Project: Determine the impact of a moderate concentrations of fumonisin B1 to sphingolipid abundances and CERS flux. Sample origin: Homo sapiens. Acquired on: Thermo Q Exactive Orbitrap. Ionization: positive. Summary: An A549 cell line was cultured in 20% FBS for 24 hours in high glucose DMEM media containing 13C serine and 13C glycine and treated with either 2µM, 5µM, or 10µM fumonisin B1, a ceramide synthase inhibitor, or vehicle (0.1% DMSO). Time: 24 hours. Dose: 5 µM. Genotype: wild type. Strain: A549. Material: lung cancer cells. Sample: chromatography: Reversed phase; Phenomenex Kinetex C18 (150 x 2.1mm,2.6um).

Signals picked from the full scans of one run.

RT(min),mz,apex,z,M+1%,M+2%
1.27,309.090,2.0e6,1,3,-
1.29,617.173,4.6e6,1,18,7
1.29,615.166,3.2e6,1,28,-
1.30,288.075,2.7e6,1,8,4
1.30,309.129,2.5e6,1,12,2
1.33,258.110,1.1e7,1,9,1
1.42,256.821,3.8e6,-,-,-
1.42,254.824,2.9e6,-,-,-
1.56,244.954,1.3e7,-,-,-
1.57,384.916,2.1e6,1,7,64
1.60,246.951,4.7e6,-,-,-
1.60,326.957,2.2e6,-,-,-
1.62,466.919,2.0e6,1,10,63
1.66,260.928,4.3e6,-,-,-
1.66,408.960,3.9e6,-,-,-
1.67,280.092,2.9e6,1,8,-
1.70,490.964,3.2e6,-,-,-
1.75,268.999,3.5e7,1,7,-
1.75,433.005,1.1e7,1,11,2
1.75,515.008,7.6e6,1,13,3
1.75,597.011,3.9e6,1,13,3
1.76,351.002,9.9e6,-,-,-
1.76,448.979,2.3e6,-,-,-
1.77,366.976,2.6e6,1,9,-
1.80,254.983,2.0e6,-,-,-
1.82,284.973,6.8e6,1,6,7
4.53,378.213,2.3e6,1,16,-
4.61,362.218,4.4e6,1,18,2
4.90,393.286,2.4e6,1,22,-
4.94,378.212,1.2e7,1,19,2
4.97,396.296,3.5e6,1,20,-
5.00,704.480,2.6e6,1,32,7
5.01,383.270,2.8e6,2,39,-
5.01,405.283,2.7e6,2,43,-
5.01,427.296,2.3e6,2,43,-
5.04,660.454,3.8e6,1,33,-
5.05,484.348,6.0e6,1,26,4
5.05,528.375,5.9e6,-,-,-
5.05,440.322,5.2e6,-,-,-
5.05,616.427,4.8e6,-,-,-
5.06,572.401,5.7e6,-,-,-
5.13,223.064,2.1e6,1,5,9
5.26,498.364,2.5e6,1,28,4
5.26,454.338,2.4e6,-,-,-
5.26,542.391,2.4e6,1,27,-
5.26,410.312,2.1e6,-,-,-
5.45,315.196,2.1e6,1,23,-
5.54,602.448,2.1e6,1,31,5
5.61,514.396,2.3e6,1,26,4
5.61,558.422,2.2e6,-,-,-
5.66,470.369,2.4e6,1,25,-
5.71,343.296,3.5e6,1,20,2
5.74,426.343,2.5e6,1,22,2
5.74,382.317,2.6e6,1,21,1
5.82,297.083,2.5e6,1,7,13
5.83,223.064,3.2e6,1,6,11
5.86,316.194,2.4e6,1,17,-
5.86,572.438,2.3e6,1,30,5
5.90,528.411,2.7e6,1,28,-
5.91,274.274,3.4e6,1,16,-
5.91,301.285,2.1e6,1,18,-
5.93,484.385,2.7e6,1,26,4
5.98,440.359,2.9e6,1,23,3
6.03,396.332,2.7e6,-,-,-
6.18,330.210,7.8e6,1,18,5
6.27,399.251,6.9e6,1,20,2
6.29,267.172,6.1e6,1,12,-
6.29,489.299,2.2e6,1,23,4
6.34,279.159,2.3e6,1,16,-
6.45,371.327,3.6e6,1,23,2
6.46,389.112,3.5e6,1,31,19
6.49,344.226,8.4e6,1,19,4
6.84,358.241,3.8e6,1,20,5
6.92,487.356,5.1e6,1,26,4
6.98,517.331,3.1e6,1,26,4
7.00,307.334,4.4e6,1,19,1
7.00,445.309,2.3e6,1,22,2
7.09,504.335,2.5e6,1,24,4
7.13,502.294,4.1e6,1,29,17
7.17,309.349,2.9e6,1,19,1
7.32,315.175,5.8e7,1,25,3
7.32,337.156,3.6e6,1,25,3
7.34,496.340,1.1e7,1,26,4
7.35,336.311,2.0e6,1,19,-
7.46,275.258,3.2e6,1,17,1
7.54,522.356,4.4e6,1,29,4
7.70,502.317,2.4e6,1,31,5
7.74,515.388,9.0e6,1,27,4
7.75,537.370,6.4e6,1,27,4
7.82,473.340,4.8e6,1,25,3
8.17,524.372,4.5e7,1,29,5
8.17,546.354,9.8e6,1,28,4
8.61,543.419,1.5e7,1,29,5
8.62,565.401,1.5e7,1,30,5
8.63,329.243,3.6e6,1,18,-
8.63,519.439,2.1e6,1,34,7
8.66,523.354,2.2e6,1,23,4
8.67,501.372,4.6e6,1,27,4
8.67,419.237,2.3e6,1,34,6
9.39,401.342,2.1e6,1,27,4
9.54,391.284,1.3e8,1,27,4
9.54,798.589,1.3e7,1,54,15
9.54,429.240,2.6e6,1,22,9
9.55,413.266,2.0e7,1,26,4
9.55,803.544,1.1e7,1,54,15
9.68,326.342,2.6e6,1,22,2
9.71,312.326,2.8e7,1,21,2
9.81,758.287,3.1e6,1,31,3
9.86,523.300,2.2e6,1,45,10
9.92,326.342,2.4e6,1,22,-
9.95,774.282,4.1e6,-,-,-
9.96,1356.802,3.1e6,1,73,44
9.96,1373.829,3.0e6,1,71,44
9.96,1378.784,2.8e6,1,77,48
10.00,338.342,6.3e7,1,24,2
10.00,360.324,1.2e7,1,21,3
10.00,697.659,2.1e6,1,54,14
10.00,321.315,2.1e6,1,23,-
10.01,675.677,1.2e7,1,48,13
10.11,884.545,5.7e6,1,56,18
10.11,889.500,3.9e6,1,59,-
10.11,849.507,3.3e6,1,51,17
10.11,867.518,2.2e6,1,57,19
10.13,725.513,4.1e6,1,39,9
10.13,340.358,3.2e6,1,25,3
10.22,540.504,6.6e6,1,36,7
10.22,734.500,2.1e6,1,39,9
10.33,623.387,3.0e6,1,42,8
10.38,549.488,2.1e6,1,35,7
10.40,775.456,2.4e6,2,82,-
10.44,737.507,2.3e6,1,34,-
10.48,575.504,4.3e6,1,40,8
10.54,881.516,5.2e6,1,46,-
10.54,859.534,3.9e6,1,49,13
10.54,647.423,2.4e6,1,39,10
10.54,599.504,1.2e7,1,43,9
10.54,876.561,8.1e6,1,51,15
10.54,665.434,2.4e6,1,44,12
10.58,763.523,2.7e6,1,38,-
10.61,845.592,2.9e6,1,46,15
10.61,850.547,2.0e6,1,46,-
10.64,907.531,7.0e6,1,50,14
10.65,625.519,2.2e7,1,46,9
10.65,902.576,1.7e7,1,53,15
10.65,885.550,7.1e6,1,55,16
10.66,675.544,3.8e7,1,40,25
10.66,753.544,7.7e6,1,42,10
10.68,697.526,2.2e6,1,38,22
10.68,776.297,2.3e6,1,28,-
10.69,758.286,2.8e6,1,34,-
10.70,886.581,3.9e6,1,51,26
10.72,678.507,4.4e7,1,40,9
10.72,700.489,3.2e6,1,38,-
10.72,702.507,2.2e6,1,40,13
10.72,762.531,2.1e6,1,29,-
10.73,568.535,1.2e7,1,37,7
10.73,757.575,3.5e6,1,47,12
10.73,752.523,2.8e6,1,46,12
10.75,855.654,1.9e7,1,47,14
10.75,877.636,7.0e6,1,45,14
10.75,837.643,3.9e6,1,39,14
10.75,513.537,2.9e6,1,36,-
10.76,791.308,2.1e6,1,31,-
10.77,774.281,5.1e6,1,29,4
10.80,613.519,2.9e6,1,41,8
10.81,813.538,5.2e6,1,47,11
10.81,696.476,4.3e6,1,44,11
10.82,701.560,4.8e7,1,44,14
10.82,732.598,5.0e6,1,43,10
10.82,723.541,4.3e6,1,44,17
10.83,710.616,5.7e7,1,44,10
10.83,649.402,4.2e6,1,49,13
10.84,712.527,2.5e6,1,36,-
10.85,728.523,3.3e6,1,48,13
10.86,854.576,6.2e6,1,47,13
10.86,429.373,4.6e6,1,31,6
10.86,601.519,3.7e6,1,39,8
10.86,837.549,3.4e6,1,45,-
10.86,859.531,2.8e6,1,52,7
10.87,757.708,7.6e6,1,51,15
10.87,726.505,3.8e6,1,41,-
10.90,677.560,3.2e6,1,48,82
10.91,765.538,3.7e7,1,43,10
10.91,679.449,1.1e7,1,46,11
10.91,787.520,4.3e6,1,43,-
10.92,762.528,1.1e7,1,54,36
10.93,704.523,7.9e7,1,42,10
10.93,577.519,2.9e7,1,39,8
10.94,766.559,4.3e6,1,50,18
10.94,776.297,3.0e6,1,30,-
10.94,758.286,2.2e6,1,30,-
10.95,932.614,2.3e6,1,44,14
10.95,885.547,2.3e6,1,52,-
10.96,603.535,1.6e7,1,48,9
10.96,880.592,9.7e6,1,50,13
10.96,863.565,3.8e6,1,54,19
10.96,897.623,3.0e6,1,54,17
10.97,689.559,3.4e7,1,45,13
10.98,928.591,3.8e6,1,64,-
10.98,647.422,2.7e6,1,42,9
10.99,651.535,5.2e6,1,45,7
11.00,675.590,9.7e6,1,35,9
11.00,693.600,9.5e6,1,40,10
11.00,805.575,4.4e6,1,48,18
11.00,513.537,3.4e6,1,35,8
11.01,778.538,9.3e6,1,51,14
11.01,1652.097,2.3e6,1,79,51
11.02,1796.104,2.1e6,1,125,59
11.02,627.535,1.2e8,1,45,10
11.02,904.591,8.7e7,1,54,15
11.02,887.565,3.9e7,1,52,15
11.02,692.522,2.5e7,1,38,9
11.02,1791.149,8.6e6,1,97,60
11.02,909.546,8.1e6,1,52,13
11.02,1774.122,5.1e6,1,92,52
11.02,774.281,4.7e6,1,32,-
11.03,839.554,6.9e6,1,48,14
11.04,649.402,3.1e6,1,35,-
11.05,632.277,1.6e7,1,26,5
11.05,531.408,1.1e7,1,31,7
11.05,620.566,8.6e6,1,40,9
11.05,1702.112,4.2e6,1,99,55
11.05,649.303,3.6e6,1,28,-
11.06,754.538,2.3e7,1,45,12
11.06,809.606,3.7e6,1,45,12
11.06,1678.112,2.4e6,1,102,46
11.07,730.538,8.8e7,1,46,11
11.07,791.554,1.6e7,1,39,-
11.07,788.544,3.8e6,1,63,-
11.08,815.554,3.3e7,1,44,11
11.08,812.544,7.2e6,1,59,46
11.09,856.596,2.4e6,1,64,17
11.10,664.528,9.4e6,1,40,11
11.10,742.311,7.3e6,1,27,4
11.10,873.623,4.6e6,1,41,12
11.10,759.338,2.3e6,-,-,-
11.13,804.554,1.5e7,1,45,12
11.13,653.551,6.2e6,1,47,11
11.13,930.607,5.0e6,1,56,19
11.13,913.581,2.0e6,1,59,18
11.14,781.575,9.9e6,1,41,10
11.14,591.535,3.2e6,1,39,-
11.14,752.520,2.6e6,1,41,-
11.14,809.573,2.1e6,1,23,-
11.16,779.554,6.6e6,-,-,-
11.16,776.297,3.5e6,1,32,-
11.16,564.429,2.0e6,1,32,-
11.16,776.544,2.0e6,1,59,-
11.16,718.538,3.8e7,1,44,-
11.16,841.570,3.8e6,1,52,13
11.19,723.570,5.6e7,1,42,10
11.19,596.566,1.7e7,1,40,8
11.19,785.606,5.9e6,1,40,11
11.20,831.591,3.3e6,1,43,-
11.20,911.562,2.1e6,-,-,-
11.22,681.523,5.5e6,1,38,8
11.23,646.582,3.2e6,1,44,13
11.24,703.575,4.7e8,1,47,41
11.24,725.557,1.8e7,1,43,37
11.24,1406.143,7.8e6,1,95,102
11.24,690.544,3.5e6,1,44,12
11.24,814.560,2.5e6,-,-,-
11.26,817.570,9.9e6,1,48,-
11.26,854.569,7.3e6,1,46,15
11.27,767.554,3.2e6,-,-,-
11.28,1409.107,7.2e6,1,100,79
11.28,1483.122,2.1e6,1,114,65
11.29,802.536,3.5e6,1,44,-
11.29,780.554,9.2e7,1,50,12
11.29,728.520,1.8e7,1,43,-
11.29,1412.071,1.5e7,1,91,42
11.29,1486.086,6.3e6,1,93,53
11.29,1436.070,2.5e6,1,83,-
11.30,706.538,5.0e8,1,42,10
11.31,889.581,7.7e6,1,56,21
11.31,1595.112,3.3e6,1,83,41
11.31,1571.112,2.1e6,1,92,-
11.32,629.550,2.9e7,1,45,11
11.32,906.607,1.7e7,1,56,16
11.32,830.570,7.7e6,1,58,-
11.32,743.314,6.7e6,1,16,-
11.32,911.562,2.3e6,1,57,-
11.33,882.607,1.1e7,1,57,16
11.33,865.580,6.3e6,1,44,22
11.33,887.563,2.1e6,1,52,-
11.34,768.554,9.0e6,1,38,13
11.34,759.338,7.1e6,1,31,-
11.34,738.507,4.8e6,1,57,49
11.36,1682.142,2.5e6,1,90,54
11.36,1658.142,2.3e6,1,86,49
11.36,1499.102,2.1e6,1,92,41
11.36,605.550,4.4e7,1,45,9
11.36,744.554,2.5e7,1,47,11
11.36,1583.122,3.8e6,1,108,78
11.37,790.559,3.4e7,1,57,37
11.37,1586.132,7.1e6,1,83,38
11.38,793.569,1.1e8,1,43,12
11.38,815.551,7.8e6,1,44,-
11.38,932.623,4.5e6,1,61,23
11.38,812.541,2.9e6,1,60,-
11.38,902.817,2.4e6,1,59,-
11.39,756.554,5.4e7,1,43,11
11.39,738.646,4.3e7,1,43,10
11.39,729.591,1.4e7,1,42,15
11.39,655.566,6.4e6,1,42,14
11.39,822.755,5.7e6,1,49,18
11.39,536.165,5.3e6,1,36,32
11.39,756.327,4.9e6,1,36,-
11.39,880.585,3.6e6,1,55,-
11.39,507.527,3.1e6,1,40,-
11.39,915.596,2.3e6,1,48,-
11.40,806.569,8.4e7,1,51,14
11.40,525.537,4.7e7,1,34,7
11.40,543.548,1.7e7,1,42,8
11.40,524.531,3.2e6,-,-,-
11.40,819.572,2.4e6,1,29,-
11.41,758.286,8.0e6,1,26,-
11.41,1525.117,7.1e6,1,73,42
11.41,1438.086,7.0e6,1,99,48
11.41,1488.101,4.9e6,1,108,-
11.41,565.529,4.4e6,1,37,-
11.41,716.559,3.6e6,-,-,-
11.41,740.558,3.1e6,1,35,-
11.41,1476.100,2.5e6,1,61,-
11.41,1512.101,2.2e6,1,77,-
11.42,732.554,1.4e9,1,45,11
11.42,856.585,1.5e7,1,54,15
11.42,369.351,2.9e6,1,26,-
11.43,742.311,2.3e7,-,-,-
11.43,732.272,3.0e7,1,28,5
11.43,749.297,1.1e7,1,26,-
11.43,843.585,4.0e6,1,46,19
11.44,1464.101,8.6e7,1,90,42
11.44,735.562,2.5e7,1,16,-
11.45,755.539,1.7e7,-,-,-
11.46,1437.138,2.0e6,1,105,-
11.47,705.591,5.9e7,1,46,97
11.47,690.507,9.6e6,1,43,37
11.47,771.573,3.8e6,-,-,-
11.47,643.566,3.1e6,1,45,-
11.47,1452.101,3.1e6,-,-,-
11.47,920.623,2.6e6,1,42,-
11.47,908.623,2.0e6,-,-,-
11.48,754.536,3.8e7,-,-,-
11.48,770.510,3.7e6,-,-,-
11.48,631.566,3.7e6,1,43,13
11.48,549.488,3.5e6,1,45,-
11.48,794.262,2.8e6,-,-,-
11.48,756.541,2.6e6,-,-,-
11.48,1422.055,2.4e6,1,87,78
11.50,1466.911,2.7e6,1,78,73
11.51,774.281,1.1e7,1,32,6
11.51,791.307,5.9e6,1,35,-
11.51,1483.942,3.4e6,1,81,69
11.52,1490.117,2.2e7,1,92,45
11.52,1538.117,7.3e6,1,95,-
11.52,770.570,6.9e6,-,-,-
11.52,717.591,6.7e6,1,44,45
11.53,746.286,1.9e7,1,29,6
11.53,763.312,3.5e6,1,37,-
11.53,809.578,2.9e6,-,-,-
11.53,522.598,2.6e6,1,45,-
11.54,806.570,1.2e8,1,51,-
11.54,828.551,4.5e6,1,51,18
11.54,819.586,2.9e6,-,-,-
11.56,781.555,1.1e7,-,-,-
11.56,1478.118,3.9e6,1,92,39
11.56,1453.105,2.3e6,-,-,-
11.57,720.554,6.3e7,1,46,10
11.57,1514.117,8.1e6,1,105,-
11.57,764.559,7.4e6,1,52,-
11.57,796.525,2.0e6,1,50,-
11.57,716.523,2.4e7,1,42,-
11.57,575.504,5.5e6,-,-,-
11.57,842.305,2.9e6,-,-,-
11.57,1588.132,2.7e6,1,112,-
11.58,1540.133,2.6e7,1,88,49
11.58,764.522,1.6e7,1,49,41
11.58,804.552,1.5e7,1,52,-
11.58,1564.133,1.3e7,1,85,-
11.58,785.578,1.0e7,1,15,-
11.58,1502.117,2.9e6,1,111,-
11.58,623.504,2.8e6,1,42,-
11.58,719.532,2.7e6,-,-,-
11.59,758.570,5.6e8,1,49,12
11.59,782.570,4.6e8,1,49,-
11.60,660.308,7.9e7,1,27,4
11.60,677.335,1.9e7,1,27,5
11.60,682.290,3.7e6,-,-,-
11.60,1504.075,3.4e6,1,80,57
11.60,1474.083,3.4e6,1,78,-
11.60,576.507,2.5e6,1,28,-
11.60,720.366,2.4e6,1,35,-
11.61,1516.132,1.7e7,1,90,48
11.61,690.543,1.2e7,1,40,-
11.61,1480.076,4.2e6,1,88,48
11.62,722.512,4.5e7,1,43,19
11.62,780.552,2.4e7,-,-,-
11.62,1498.085,6.7e6,1,77,65
11.62,1522.084,3.7e6,1,80,94
